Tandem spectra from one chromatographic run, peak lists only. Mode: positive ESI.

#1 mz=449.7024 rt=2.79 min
230.1120 999
209.1021 996
213.0866 500
70.0652 423
308.1719 298
104.0531 272
110.0709 264
181.1071 251
192.0760 224
166.0611 156
210.1050 154
231.1152 93
237.1353 90
133.0607 89

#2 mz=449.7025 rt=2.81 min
209.1029 999
230.1109 810
70.0650 550
213.0872 373
308.1697 335
104.0518 268
110.0707 267
181.1094 232
192.0763 159
136.0847 141
166.0630 133
86.0958 125
423.2006 120
247.1167 112

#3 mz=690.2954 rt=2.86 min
230.1129 999
330.1278 458
331.1311 121
231.1154 105
72.0818 71
215.1024 57
213.0889 54
385.1664 54
70.0650 50
187.1094 50
104.0531 44
133.0577 44

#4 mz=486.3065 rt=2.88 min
187.1068 999
185.1634 373
274.1402 250
86.0956 226
70.0645 179
185.0936 174
213.1602 170
157.0940 146
72.0780 131
188.1084 96
275.1373 65
173.1288 64
256.1246 63
139.0857 52

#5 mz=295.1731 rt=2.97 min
136.0751 999
91.0535 720
119.0483 394
121.0663 66
137.0784 48

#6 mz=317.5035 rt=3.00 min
110.0707 999
86.0953 937
159.1111 500
173.1290 374
156.0734 350
102.0903 307
227.1108 193
87.0563 177
131.0794 175
120.0799 150
277.1290 148
209.1049 136
123.1171 113
174.1325 109

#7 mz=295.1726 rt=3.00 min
136.0751 999
119.0488 655
91.0540 600
86.0957 158
120.0812 119
84.0803 86
137.0762 85
110.0711 74
140.9152 57
166.0497 56
121.0793 53
107.0472 51
70.0654 51
137.1027 50

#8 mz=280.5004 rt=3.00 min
110.0704 999
84.0439 353
84.0806 329
253.0926 278
86.0964 182
72.0800 165
209.1378 101
129.1021 101
235.0865 99
207.0874 97
181.0602 95
225.0985 88
236.0685 83
111.0704 70

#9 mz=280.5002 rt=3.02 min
110.0708 999
86.0964 313
84.0806 229
72.0821 185
84.0449 175
129.1014 157
253.0954 150
190.0600 108
147.0962 87
83.0599 76
209.1402 73
181.0592 67
111.0683 66
166.0596 66

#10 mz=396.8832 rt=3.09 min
120.0801 999
110.0714 214
101.0704 132
201.1231 130
130.0851 110
129.1014 108
84.0813 96
187.1429 92
147.1120 88
103.0559 82
121.0833 77
363.7005 74
282.1209 62
229.1138 59

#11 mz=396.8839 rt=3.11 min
120.0803 999
110.0692 222
201.1234 196
121.0823 102
103.0534 96
246.1810 75
198.0890 64
86.0957 58
84.0803 58
215.1342 55
363.6982 55
84.0426 53
147.1112 53
101.0709 53

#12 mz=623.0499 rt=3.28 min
540.0057 999
477.9897 363
558.0164 324
475.9933 178
393.9698 176
455.9872 169
413.9766 126
415.9727 123
331.9525 80
541.0085 74
457.9827 62
351.9582 52
289.9439 44
269.9376 43

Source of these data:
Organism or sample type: Homo sapiens
Acquired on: maXis
Study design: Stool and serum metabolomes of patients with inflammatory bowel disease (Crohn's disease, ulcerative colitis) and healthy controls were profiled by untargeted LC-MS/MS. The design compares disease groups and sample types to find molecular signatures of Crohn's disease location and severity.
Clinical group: Crohn's disease
Material: feces
Study: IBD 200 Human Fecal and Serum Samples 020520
